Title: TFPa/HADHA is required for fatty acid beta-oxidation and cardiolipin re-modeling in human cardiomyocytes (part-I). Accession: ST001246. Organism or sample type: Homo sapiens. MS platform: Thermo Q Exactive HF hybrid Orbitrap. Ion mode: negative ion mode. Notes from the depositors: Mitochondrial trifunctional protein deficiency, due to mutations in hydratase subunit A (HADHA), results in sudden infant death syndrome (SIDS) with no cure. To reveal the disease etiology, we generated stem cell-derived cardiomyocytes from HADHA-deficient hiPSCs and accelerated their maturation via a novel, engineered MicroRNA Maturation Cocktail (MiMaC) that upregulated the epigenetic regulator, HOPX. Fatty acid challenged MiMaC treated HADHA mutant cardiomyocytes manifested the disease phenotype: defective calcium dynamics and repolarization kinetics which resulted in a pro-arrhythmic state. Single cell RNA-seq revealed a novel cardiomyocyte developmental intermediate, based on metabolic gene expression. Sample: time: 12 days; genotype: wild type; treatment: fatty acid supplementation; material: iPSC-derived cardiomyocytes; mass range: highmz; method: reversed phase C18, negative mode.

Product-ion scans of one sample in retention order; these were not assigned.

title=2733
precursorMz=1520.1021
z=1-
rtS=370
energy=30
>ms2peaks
70.9096 [15.2]
105.4610 [16.7]
118.5432 [17.4]
118.8755 [15.5]
119.8725 [14.6]
138.2741 [15.7]
160.8479 [17.8]
164.2971 [16.4]
202.8575 [14.9]
216.7570 [16.3]
281.2490 [95.1]
304.2277 [39.6]
304.2680 [36.2]
317.6551 [17.6]
333.2804 [100.0]
508.7570 [17.0]
689.1274 [17.2]
711.9799 [24.8]
744.5608 [23.6]
752.5612 [31.1]
782.9528 [17.2]
924.0898 [19.9]
//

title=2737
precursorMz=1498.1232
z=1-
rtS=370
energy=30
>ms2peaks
103.9200 [4.9]
118.9734 [5.5]
126.9009 [5.5]
140.0110 [6.0]
281.2488 [100.0]
282.2525 [28.0]
283.2641 [30.5]
304.2560 [30.6]
305.2458 [10.1]
333.2804 [90.7]
334.2843 [28.6]
659.6448 [5.4]
744.5517 [25.8]
745.5602 [21.3]
752.5562 [26.4]
753.5638 [21.5]
785.8721 [5.8]
//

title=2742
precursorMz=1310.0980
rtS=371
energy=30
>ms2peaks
101.0229 [4.5]
113.0229 [16.6]
119.0334 [6.8]
281.2488 [100.0]
283.2640 [27.4]
304.2580 [17.3]
594.7757 [5.0]
619.8126 [4.5]
708.2217 [4.7]
711.4729 [8.1]
744.5533 [42.6]
//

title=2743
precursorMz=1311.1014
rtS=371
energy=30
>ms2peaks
85.0283 [8.9]
113.0229 [31.1]
281.2488 [100.0]
282.2521 [18.9]
283.2640 [12.8]
304.2234 [16.7]
304.2649 [21.1]
712.7946 [15.2]
744.5452 [9.0]
745.5574 [15.2]
//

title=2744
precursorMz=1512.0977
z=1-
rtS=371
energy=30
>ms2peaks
71.5310 [4.6]
73.6821 [5.5]
203.0052 [4.8]
249.0953 [4.3]
256.1844 [4.9]
281.2487 [100.0]
283.2644 [33.2]
304.2537 [20.8]
584.3329 [5.3]
711.5502 [8.6]
744.5539 [25.5]
1336.1932 [5.4]
1399.1344 [5.0]
//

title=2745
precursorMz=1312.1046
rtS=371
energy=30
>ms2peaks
79.9654 [15.1]
113.0236 [25.7]
281.2490 [68.1]
282.2526 [29.9]
283.2637 [23.6]
304.2413 [100.0]
384.0085 [17.4]
455.1330 [19.6]
705.8776 [20.8]
710.6979 [20.4]
745.5508 [30.2]
1018.7625 [21.5]
//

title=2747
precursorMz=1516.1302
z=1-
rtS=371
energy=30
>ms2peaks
152.1187 [17.1]
281.2486 [100.0]
304.2596 [64.0]
309.2797 [23.2]
537.9014 [16.1]
770.5732 [17.1]
958.7932 [15.0]
1230.9327 [17.9]
1486.8394 [14.2]
//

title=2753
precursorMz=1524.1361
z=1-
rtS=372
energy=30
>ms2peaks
71.8361 [40.6]
131.0004 [40.7]
234.5399 [41.1]
242.9473 [40.3]
281.2486 [65.8]
304.2287 [100.0]
304.2696 [73.3]
333.2819 [78.8]
364.1377 [39.9]
645.8129 [43.8]
711.4119 [73.8]
744.5588 [53.6]
//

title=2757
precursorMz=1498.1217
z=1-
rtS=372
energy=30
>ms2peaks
281.2475 [100.0]
283.2638 [22.1]
304.2367 [67.0]
304.2733 [15.6]
305.2512 [15.7]
333.2799 [78.0]
548.2158 [14.0]
588.7213 [12.7]
711.5542 [15.5]
744.5538 [45.1]
752.5583 [48.4]
761.0218 [12.2]
904.8709 [12.3]
956.3342 [15.4]
//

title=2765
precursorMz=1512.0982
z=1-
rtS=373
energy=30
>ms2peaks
70.1641 [8.3]
75.2480 [8.0]
86.7364 [8.2]
92.1985 [8.9]
97.9726 [8.3]
101.6773 [8.8]
103.7021 [9.8]
109.1508 [7.9]
180.5160 [8.4]
260.0410 [8.8]
277.3618 [9.6]
281.2484 [100.0]
283.2650 [41.4]
304.2476 [50.4]
313.9237 [9.8]
619.8860 [9.6]
635.9630 [9.0]
744.5612 [15.6]
748.6446 [9.3]
//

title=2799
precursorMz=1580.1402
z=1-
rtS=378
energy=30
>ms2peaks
98.0099 [4.8]
123.8511 [4.5]
139.3312 [4.6]
142.7345 [4.6]
208.4467 [4.8]
225.4395 [6.0]
227.2890 [4.8]
266.1984 [4.8]
270.2882 [4.6]
290.6845 [5.0]
304.2584 [17.7]
331.2636 [100.0]
464.3161 [4.9]
778.5769 [10.0]
881.2097 [5.6]
1313.0671 [5.1]
//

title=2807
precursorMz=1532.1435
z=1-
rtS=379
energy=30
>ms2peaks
74.5227 [18.2]
82.1396 [16.7]
139.5658 [17.4]
140.7177 [22.6]
143.5047 [17.8]
221.1815 [16.4]
304.2499 [100.0]
305.2487 [84.0]
313.3819 [18.4]
325.4174 [16.8]
331.2631 [76.6]
331.4815 [16.7]
341.6388 [17.3]
752.5488 [29.7]
778.5770 [29.3]
947.2479 [20.1]
948.9436 [18.5]
1283.0631 [18.8]
1442.9526 [19.8]
//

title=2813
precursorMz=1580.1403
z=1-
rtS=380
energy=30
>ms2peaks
78.9577 [7.5]
103.3495 [6.7]
127.8757 [7.9]
180.7564 [5.7]
232.7717 [7.0]
304.2504 [35.1]
331.2636 [100.0]
332.2677 [32.1]
364.9604 [6.0]
467.9387 [6.2]
778.5823 [25.0]
779.5806 [13.8]
//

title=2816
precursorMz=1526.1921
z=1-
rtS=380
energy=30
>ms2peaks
90.0822 [10.2]
91.6046 [8.5]
98.0114 [9.1]
153.9412 [9.7]
227.5228 [11.1]
240.0950 [10.1]
304.2620 [46.5]
324.3303 [9.5]
331.2649 [100.0]
713.0509 [13.5]
778.5786 [53.8]
1399.9271 [10.8]
//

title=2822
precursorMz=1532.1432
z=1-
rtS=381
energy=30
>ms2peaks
113.0709 [20.1]
304.2388 [100.0]
305.2486 [48.4]
331.2636 [41.4]
380.5067 [23.3]
946.5120 [25.7]
1061.4478 [22.7]
1113.6736 [23.3]
//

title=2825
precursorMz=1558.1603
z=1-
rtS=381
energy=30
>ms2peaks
77.2355 [26.0]
95.9625 [26.9]
100.7447 [21.9]
110.4855 [24.6]
132.5316 [24.3]
196.1188 [20.2]
214.9505 [23.2]
304.2361 [100.0]
330.9388 [22.0]
331.2640 [98.0]
335.4336 [23.8]
573.4517 [26.7]
713.2799 [29.3]
716.4901 [32.3]
964.7969 [24.9]
//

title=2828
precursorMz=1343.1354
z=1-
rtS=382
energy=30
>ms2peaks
218.9798 [20.0]
304.2391 [100.0]
304.2747 [24.1]
331.2651 [34.9]
465.1947 [23.5]
778.5653 [30.4]
1312.2041 [23.5]
//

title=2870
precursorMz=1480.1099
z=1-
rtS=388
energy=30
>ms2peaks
74.0569 [4.2]
78.9576 [4.5]
281.2487 [100.0]
281.2809 [7.8]
296.0593 [5.6]
298.1446 [4.3]
304.2594 [13.5]
309.2796 [25.6]
385.0369 [4.4]
728.5555 [26.5]
784.1426 [4.7]
//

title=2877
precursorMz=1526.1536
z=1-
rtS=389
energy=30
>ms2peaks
123.5857 [17.6]
281.2472 [97.6]
304.2454 [100.0]
333.2803 [90.2]
354.1270 [18.2]
728.5579 [18.2]
796.5812 [23.8]
1374.1251 [20.9]
//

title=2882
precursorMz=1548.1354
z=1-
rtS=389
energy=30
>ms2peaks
91.4138 [13.2]
92.1682 [14.6]
281.2495 [100.0]
304.2332 [30.5]
304.2675 [23.0]
333.2808 [50.8]
353.6997 [14.0]
448.7845 [15.0]
711.4153 [19.0]
728.5547 [16.1]
//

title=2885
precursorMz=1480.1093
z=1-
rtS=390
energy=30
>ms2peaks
281.2489 [100.0]
304.2619 [11.4]
464.3144 [4.7]
728.5615 [18.4]
1109.7329 [6.2]
1167.3447 [5.0]
1385.4609 [4.8]
//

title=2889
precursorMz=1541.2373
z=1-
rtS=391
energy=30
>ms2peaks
114.0032 [3.8]
228.4381 [3.8]
281.2487 [100.0]
304.2511 [17.2]
464.3151 [4.4]
486.0030 [3.9]
711.5309 [4.6]
728.5573 [36.8]
1138.3894 [3.3]
1522.7968 [3.9]
//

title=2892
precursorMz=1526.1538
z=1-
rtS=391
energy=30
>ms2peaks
72.7462 [26.5]
112.3629 [26.0]
281.2496 [49.4]
304.2292 [100.0]
304.2696 [61.6]
333.2799 [41.5]
555.9874 [29.4]
682.8936 [29.2]
713.8582 [46.3]
713.9798 [31.1]
721.9145 [32.5]
945.6640 [28.2]
//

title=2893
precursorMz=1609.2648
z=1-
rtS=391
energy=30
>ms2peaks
277.5220 [11.8]
283.2638 [45.2]
284.2675 [11.8]
291.8423 [11.1]
304.2578 [48.8]
333.2791 [100.0]
334.2841 [50.6]
469.8624 [12.3]
796.5837 [19.8]
797.5988 [16.5]
899.5692 [14.2]
1007.9326 [12.1]
//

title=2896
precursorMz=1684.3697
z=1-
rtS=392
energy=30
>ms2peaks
76.0356 [6.7]
78.9578 [71.9]
84.5417 [6.2]
103.4743 [7.1]
124.5363 [7.8]
168.0419 [61.3]
278.5662 [7.7]
304.2592 [32.5]
322.7179 [7.3]
325.0745 [8.5]
505.6450 [7.4]
514.3766 [7.5]
565.3428 [8.9]
711.5260 [7.9]
797.6551 [97.9]
798.6562 [100.0]
932.8543 [8.4]
//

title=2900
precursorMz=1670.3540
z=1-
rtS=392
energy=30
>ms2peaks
78.9578 [50.3]
99.1589 [6.9]
150.7640 [7.1]
168.0422 [43.8]
209.7333 [6.8]
220.3830 [7.5]
243.5497 [8.4]
304.2331 [32.3]
423.5324 [7.0]
711.5038 [11.4]
797.6566 [100.0]
798.6567 [80.4]
890.1519 [7.4]
907.4305 [8.0]
975.4138 [7.3]
//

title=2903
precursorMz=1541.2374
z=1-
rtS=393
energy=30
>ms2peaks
107.1747 [10.9]
107.6248 [10.9]
246.3907 [11.2]
281.2493 [100.0]
304.2247 [23.1]
304.2654 [30.4]
464.3139 [18.6]
612.6312 [15.0]
713.1373 [24.6]
728.5566 [70.2]
1268.9000 [12.7]
//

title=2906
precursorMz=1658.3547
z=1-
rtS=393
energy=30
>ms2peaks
78.9577 [94.7]
168.0428 [100.0]
195.9879 [17.2]
242.8750 [14.9]
304.2393 [71.3]
618.2285 [13.0]
771.6375 [67.5]
772.6492 [43.6]
797.6494 [59.9]
798.6593 [62.4]
1111.8579 [15.6]
//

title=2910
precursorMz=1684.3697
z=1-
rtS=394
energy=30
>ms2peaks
76.9197 [3.9]
78.9578 [50.2]
88.8315 [3.9]
130.8046 [4.0]
140.4628 [3.6]
168.0422 [53.4]
214.5619 [4.0]
240.5620 [3.8]
304.2315 [19.0]
304.2730 [7.4]
714.3116 [6.9]
797.6562 [100.0]
798.6596 [87.5]
940.9899 [4.4]
1011.6870 [4.7]
//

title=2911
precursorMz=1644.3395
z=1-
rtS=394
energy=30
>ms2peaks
78.9579 [31.9]
168.0418 [35.1]
304.2643 [100.0]
455.2343 [33.4]
582.8354 [30.6]
711.4173 [51.5]
771.6356 [55.0]
//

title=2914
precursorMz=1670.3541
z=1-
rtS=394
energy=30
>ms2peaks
73.9993 [9.5]
78.9578 [68.4]
80.9347 [8.6]
117.4615 [9.2]
154.4057 [9.7]
168.0421 [40.4]
188.3203 [10.9]
268.1525 [9.6]
304.2358 [46.0]
414.3120 [10.8]
797.6552 [100.0]
798.6570 [68.4]
978.5982 [10.5]
//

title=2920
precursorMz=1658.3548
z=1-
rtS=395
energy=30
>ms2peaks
78.9577 [87.3]
96.8532 [15.2]
168.0422 [100.0]
189.5079 [14.8]
205.1268 [14.0]
236.9792 [18.4]
238.2625 [15.4]
269.3442 [17.6]
304.2211 [21.5]
304.2568 [82.5]
313.4124 [15.5]
317.8865 [14.0]
348.7881 [16.0]
457.5279 [17.4]
549.8073 [14.8]
771.6364 [35.8]
772.6441 [59.2]
772.7925 [17.0]
797.6527 [61.8]
798.6648 [67.1]
//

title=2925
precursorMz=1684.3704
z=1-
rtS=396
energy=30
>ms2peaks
78.9578 [68.9]
102.5079 [12.4]
168.0424 [59.1]
194.5852 [12.6]
304.2630 [28.0]
549.3192 [13.8]
711.3680 [16.6]
797.6528 [100.0]
798.6563 [83.3]
1093.2305 [16.0]
//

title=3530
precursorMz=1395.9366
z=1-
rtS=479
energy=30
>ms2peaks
78.9577 [20.0]
152.9950 [67.7]
157.0539 [7.6]
253.2167 [72.4]
279.2330 [100.0]
304.2492 [46.3]
630.2680 [9.6]
711.6512 [10.0]
1005.0876 [8.7]
//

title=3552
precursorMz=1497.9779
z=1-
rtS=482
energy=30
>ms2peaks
78.9580 [26.0]
152.9945 [39.6]
279.2336 [100.0]
304.2345 [25.9]
355.8953 [5.1]
711.5646 [9.6]
839.5665 [6.2]
1090.4323 [5.7]
//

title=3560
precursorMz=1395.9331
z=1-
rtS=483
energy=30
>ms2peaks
78.9578 [41.8]
131.1325 [6.0]
133.1486 [6.0]
152.9950 [55.6]
227.2015 [26.0]
253.2181 [31.6]
279.2333 [100.0]
304.2513 [26.3]
334.0945 [6.5]
415.2277 [8.9]
551.7469 [6.9]
596.2982 [6.1]
1179.2061 [7.0]
1190.3711 [7.0]
//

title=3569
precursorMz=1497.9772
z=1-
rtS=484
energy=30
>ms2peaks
78.9577 [15.0]
152.9946 [46.9]
181.8911 [7.2]
240.9279 [7.6]
279.2332 [100.0]
304.2590 [23.4]
415.2272 [10.4]
579.2164 [7.4]
711.4792 [8.3]
711.6068 [10.3]
752.7842 [8.0]
1337.0548 [8.3]
//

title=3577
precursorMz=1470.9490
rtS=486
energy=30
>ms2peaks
82.0963 [3.7]
152.9949 [20.2]
279.2327 [100.0]
279.2673 [4.0]
280.2357 [33.3]
304.2538 [17.8]
415.2232 [6.8]
510.6149 [3.6]
631.2744 [4.2]
853.4417 [7.8]
928.9543 [4.0]
1465.7131 [4.1]
1470.9332 [17.3]
//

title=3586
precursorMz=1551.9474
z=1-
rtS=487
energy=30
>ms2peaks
114.0727 [16.1]
152.9946 [13.4]
279.2324 [100.0]
304.2291 [39.4]
304.2662 [31.3]
320.8174 [16.5]
568.5253 [14.1]
1366.1799 [15.4]
//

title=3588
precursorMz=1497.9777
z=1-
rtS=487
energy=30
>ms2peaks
158.0796 [17.0]
279.2336 [35.4]
280.2348 [20.5]
304.2445 [100.0]
384.1880 [17.9]
764.1507 [20.2]
766.2117 [16.7]
//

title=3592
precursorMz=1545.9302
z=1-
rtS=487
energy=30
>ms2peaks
71.7604 [18.9]
85.6552 [20.8]
91.8376 [18.5]
154.8189 [23.7]
186.6980 [25.3]
270.9085 [22.2]
279.2351 [23.4]
288.9200 [41.3]
304.2596 [100.0]
344.9463 [40.7]
436.9933 [36.8]
542.1176 [20.2]
552.9965 [19.8]
711.5370 [27.7]
//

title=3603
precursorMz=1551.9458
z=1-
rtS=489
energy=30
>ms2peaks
71.3211 [21.8]
77.9175 [26.2]
83.9877 [19.6]
90.8596 [22.2]
104.1838 [23.5]
106.0751 [22.9]
194.9365 [23.6]
196.2573 [22.0]
279.2343 [92.0]
304.2598 [100.0]
370.6522 [25.5]
396.4101 [23.5]
594.8129 [27.1]
694.7305 [23.7]
796.0096 [29.0]
//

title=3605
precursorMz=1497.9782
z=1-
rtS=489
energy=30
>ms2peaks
78.9576 [50.0]
122.0477 [13.1]
152.9944 [77.1]
190.9026 [13.9]
193.1224 [13.4]
279.2321 [100.0]
304.2295 [36.3]
305.2484 [26.6]
544.2225 [12.2]
712.5950 [15.2]
817.4963 [14.3]
876.9134 [15.4]
//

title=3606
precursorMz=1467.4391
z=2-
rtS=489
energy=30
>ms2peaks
70.7504 [8.1]
73.5706 [8.3]
78.9579 [10.5]
91.7533 [8.0]
97.5410 [8.7]
141.6189 [8.4]
202.6479 [8.1]
203.4206 [9.9]
279.2332 [100.0]
280.2370 [16.3]
304.2475 [46.1]
323.7304 [11.0]
711.4687 [10.8]
736.4294 [9.9]
778.5624 [9.6]
1318.6455 [10.4]
2381.2551 [10.4]
//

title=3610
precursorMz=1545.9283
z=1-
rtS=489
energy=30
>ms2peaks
82.5077 [30.2]
124.3117 [25.1]
180.8099 [32.5]
189.7892 [30.6]
216.9572 [34.4]
279.2325 [38.7]
302.1145 [27.9]
304.2629 [100.0]
344.9443 [37.4]
436.9948 [36.0]
517.8041 [37.2]
582.3574 [32.3]
585.6078 [29.6]
713.3260 [29.8]
926.4484 [34.3]
929.4033 [31.4]
//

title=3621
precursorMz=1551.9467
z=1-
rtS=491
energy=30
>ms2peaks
79.1148 [8.6]
92.2879 [9.6]
108.8141 [10.9]
111.3397 [10.5]
145.4370 [10.1]
152.9946 [15.9]
173.7939 [10.2]
182.4742 [10.1]
222.8689 [10.0]
225.9257 [9.9]
279.2326 [100.0]
304.2623 [42.5]
713.2981 [11.8]
1107.3196 [11.9]
1276.4070 [11.7]
1469.9486 [13.8]
//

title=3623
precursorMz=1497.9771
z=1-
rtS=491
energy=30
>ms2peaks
78.9579 [20.8]
152.9951 [51.5]
279.2321 [100.0]
304.2426 [70.4]
305.2493 [26.9]
1026.4668 [14.8]
//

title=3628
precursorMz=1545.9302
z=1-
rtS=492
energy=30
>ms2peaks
76.6759 [29.6]
106.1130 [25.2]
152.9939 [27.7]
153.3204 [26.3]
270.9088 [26.3]
304.2588 [100.0]
344.9452 [41.9]
406.9064 [29.7]
436.9969 [27.7]
//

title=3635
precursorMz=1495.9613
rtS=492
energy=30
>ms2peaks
152.9951 [21.6]
279.2333 [100.0]
304.2643 [13.4]
305.2487 [10.9]
713.1096 [8.3]
//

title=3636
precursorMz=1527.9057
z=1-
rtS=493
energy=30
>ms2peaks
139.9312 [22.9]
171.7785 [23.6]
211.0758 [21.3]
279.2336 [98.7]
304.2382 [100.0]
315.9709 [21.6]
331.6099 [25.8]
688.2283 [22.7]
711.4285 [27.2]
737.4001 [22.4]
1231.0889 [24.5]
//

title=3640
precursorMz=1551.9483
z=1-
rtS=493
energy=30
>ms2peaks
90.8237 [20.5]
165.4144 [20.2]
174.4248 [18.0]
192.9518 [21.3]
279.2333 [100.0]
304.2631 [45.8]
1042.1721 [22.5]
//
